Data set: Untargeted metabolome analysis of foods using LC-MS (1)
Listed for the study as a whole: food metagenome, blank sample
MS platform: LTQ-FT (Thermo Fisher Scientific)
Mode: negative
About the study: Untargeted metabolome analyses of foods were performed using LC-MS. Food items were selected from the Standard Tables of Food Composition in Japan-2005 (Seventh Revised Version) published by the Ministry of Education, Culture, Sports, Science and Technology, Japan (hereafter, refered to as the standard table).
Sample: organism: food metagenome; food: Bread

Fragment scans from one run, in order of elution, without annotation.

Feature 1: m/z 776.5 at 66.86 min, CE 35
716.4:100

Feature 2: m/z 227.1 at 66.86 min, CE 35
209.1:100

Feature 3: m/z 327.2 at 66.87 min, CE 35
185.1:17 186.1:11 197.1:14 198.1:11 209.1:10 210.2:10 291.2:24 292.2:42 309.3:62 310.3:100

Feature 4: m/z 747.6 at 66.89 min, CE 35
687.8:20 688.6:100

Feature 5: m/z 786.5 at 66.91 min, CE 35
281.3:2 283.4:4 415.3:3 417.3:6 419.3:14 437.4:3 699.4:100

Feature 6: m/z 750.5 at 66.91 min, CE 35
690.6:35 691.5:100

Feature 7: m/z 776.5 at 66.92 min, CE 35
688.0:2 716.5:100

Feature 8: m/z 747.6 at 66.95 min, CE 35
687.7:56 688.6:100

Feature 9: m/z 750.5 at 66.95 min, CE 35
690.8:35 691.5:100

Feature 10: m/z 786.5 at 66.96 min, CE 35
279.3:4 280.7:3 281.4:2 283.4:7 284.3:3 415.2:6 417.3:7 418.4:2 419.3:16 420.4:4 437.3:4 699.4:100 700.5:84

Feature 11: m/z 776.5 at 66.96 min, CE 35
688.5:2 715.9:4 716.5:100

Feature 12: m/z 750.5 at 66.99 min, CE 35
690.6:25 691.6:100

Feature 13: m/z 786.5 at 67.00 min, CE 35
279.3:5 281.3:4 282.5:3 283.4:9 284.3:3 415.2:4 417.3:7 418.3:3 419.3:18 420.3:5 437.3:5 438.3:2 699.5:100 700.5:90

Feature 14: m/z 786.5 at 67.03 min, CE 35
281.4:3 283.3:6 284.3:4 415.2:3 417.3:7 418.3:3 419.3:13 420.3:3 437.3:4 699.4:100 700.4:59

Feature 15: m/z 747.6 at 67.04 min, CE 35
688.0:5 688.8:36 689.7:100 731.2:2

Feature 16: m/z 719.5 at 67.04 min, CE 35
659.6:100

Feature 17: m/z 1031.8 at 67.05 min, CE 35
327.5:4 329.4:59 687.6:100 845.5:3 869.7:3 950.2:5 972.8:11 988.2:2 995.6:4

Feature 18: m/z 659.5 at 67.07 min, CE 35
255.1:5 317.1:6 329.2:100 330.1:7 383.5:16 421.5:21 454.1:27 458.3:10 472.2:13 487.6:10 526.5:10 527.3:9 569.2:23 570.7:6 571.4:7 584.7:11 607.6:15 613.7:45 615.4:9 623.1:27 643.6:11 649.8:22

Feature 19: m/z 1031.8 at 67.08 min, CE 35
329.3:34 687.6:100 716.9:2 972.9:4

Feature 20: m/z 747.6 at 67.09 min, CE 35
687.6:3 688.9:17 689.6:100

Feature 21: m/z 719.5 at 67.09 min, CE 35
659.6:100

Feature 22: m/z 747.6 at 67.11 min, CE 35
687.6:100

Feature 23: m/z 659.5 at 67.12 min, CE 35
251.2:9 329.2:100 421.4:22 473.2:10 531.3:15 533.4:11 574.3:11 587.0:6 595.3:5 598.6:3 602.6:8 609.1:10 613.7:11 615.0:4 615.8:42 621.4:11 641.3:7

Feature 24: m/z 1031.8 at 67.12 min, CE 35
329.3:26 687.6:100 972.7:8

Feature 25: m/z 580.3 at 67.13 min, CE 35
520.4:100

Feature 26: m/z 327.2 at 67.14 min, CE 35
171.1:2 185.1:5 197.1:17 201.1:6 209.2:6 213.7:2 267.3:2 291.2:29 307.3:2 309.2:100

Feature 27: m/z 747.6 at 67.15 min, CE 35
687.6:100

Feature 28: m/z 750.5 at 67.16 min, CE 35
689.8:49 690.5:100

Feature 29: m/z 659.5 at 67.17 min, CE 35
201.2:10 255.1:11 329.4:100 345.4:3 393.4:3 453.2:6 457.0:14 463.3:3 469.3:6 489.4:4 521.6:7 569.5:6 575.3:5 579.5:6 581.5:29 588.8:4 592.7:4 613.0:11 615.4:5 623.2:16 637.5:18 641.6:17

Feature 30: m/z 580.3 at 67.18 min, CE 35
520.3:100

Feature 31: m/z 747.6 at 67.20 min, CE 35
687.6:100

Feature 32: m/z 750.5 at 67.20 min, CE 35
689.8:45 690.5:100

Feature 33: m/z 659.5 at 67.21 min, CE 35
226.3:10 291.4:27 329.6:16 421.5:13 433.5:25 449.7:48 467.2:10 496.1:14 514.5:19 588.6:7 614.2:21 616.2:13 617.3:14 622.8:48 624.3:100 642.6:16 643.4:15

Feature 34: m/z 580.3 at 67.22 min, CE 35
520.3:100

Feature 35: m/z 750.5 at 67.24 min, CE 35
689.7:42 690.5:100

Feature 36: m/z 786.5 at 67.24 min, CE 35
283.4:7 415.2:4 417.1:6 419.3:14 437.4:2 699.4:100 750.3:2

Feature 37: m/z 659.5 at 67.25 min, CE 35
255.3:21 329.3:61 330.2:55 332.2:100 360.5:49 378.0:38 392.2:22 433.1:36 480.7:47 487.1:51 544.7:42 553.2:24 555.4:40 569.0:30 583.2:16 584.1:98 589.6:24 597.4:24 613.8:100 622.4:34 624.2:60 642.5:28

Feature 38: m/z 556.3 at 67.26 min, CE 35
496.3:100

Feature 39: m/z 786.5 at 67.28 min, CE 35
281.2:3 283.3:4 415.3:3 417.4:6 419.3:13 435.3:2 437.3:4 699.4:100

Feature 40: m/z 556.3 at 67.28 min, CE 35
496.3:100

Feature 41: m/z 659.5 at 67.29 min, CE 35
243.0:28 245.2:25 329.2:13 330.3:30 332.5:23 378.2:17 431.5:24 433.4:100 466.4:15 487.2:44 515.9:62 520.1:18 529.5:12 589.2:14 600.5:16 603.3:28 616.3:20 622.5:10 624.1:19 642.3:36 643.1:18

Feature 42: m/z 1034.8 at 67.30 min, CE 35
311.5:5 329.3:100 330.2:10 650.8:3 688.0:13 688.6:6 689.6:50 690.5:48 704.8:4 735.5:11 1015.9:10

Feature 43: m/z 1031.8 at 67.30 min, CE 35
329.3:25 330.4:16 687.7:26 688.6:100 702.2:4 870.7:3 973.6:18

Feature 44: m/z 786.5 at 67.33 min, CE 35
279.3:4 281.4:3 283.3:4 415.3:3 417.3:6 419.3:13 437.3:3 699.4:100

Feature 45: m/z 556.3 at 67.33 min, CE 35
496.3:100

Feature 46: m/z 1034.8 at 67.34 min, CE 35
329.4:100 418.3:4 540.8:6 605.2:6 688.6:37 689.6:55 690.6:76 704.4:8 782.9:7 884.7:18 945.0:6 962.2:15 984.4:17 988.5:4 1003.1:4 1016.3:30

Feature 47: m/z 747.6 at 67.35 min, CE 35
687.7:3 688.6:15 689.6:100

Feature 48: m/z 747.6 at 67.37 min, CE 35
687.8:17 688.8:100

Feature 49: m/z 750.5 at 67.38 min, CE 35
690.6:29 691.5:100

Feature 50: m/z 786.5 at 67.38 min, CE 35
281.3:3 283.4:5 415.3:4 417.3:9 418.7:5 419.4:9 420.3:5 437.2:4 699.4:100 700.5:68 751.0:2

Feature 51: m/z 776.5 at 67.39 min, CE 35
716.5:100

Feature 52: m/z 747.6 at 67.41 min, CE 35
687.6:26 688.6:100

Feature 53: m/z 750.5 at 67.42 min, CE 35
690.5:48 691.4:100

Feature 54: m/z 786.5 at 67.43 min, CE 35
279.3:2 283.3:6 284.4:3 415.3:3 417.3:7 418.3:3 419.3:15 420.3:7 437.3:5 438.3:5 699.5:100 700.4:68

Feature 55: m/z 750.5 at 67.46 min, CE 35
690.6:16 691.5:100

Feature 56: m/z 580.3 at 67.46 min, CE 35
520.4:100 521.4:30

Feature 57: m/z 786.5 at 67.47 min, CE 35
279.2:2 283.4:4 415.3:3 417.4:9 419.2:16 420.2:5 437.4:3 699.5:100 700.4:72

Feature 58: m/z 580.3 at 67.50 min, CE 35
520.4:100 521.4:20

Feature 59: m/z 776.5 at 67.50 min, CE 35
688.5:3 716.5:100

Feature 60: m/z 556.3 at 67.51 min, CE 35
496.4:100 497.5:42

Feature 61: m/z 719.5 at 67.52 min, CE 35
659.6:100

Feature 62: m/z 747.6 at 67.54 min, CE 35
687.6:100

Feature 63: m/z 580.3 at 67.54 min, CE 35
520.3:100
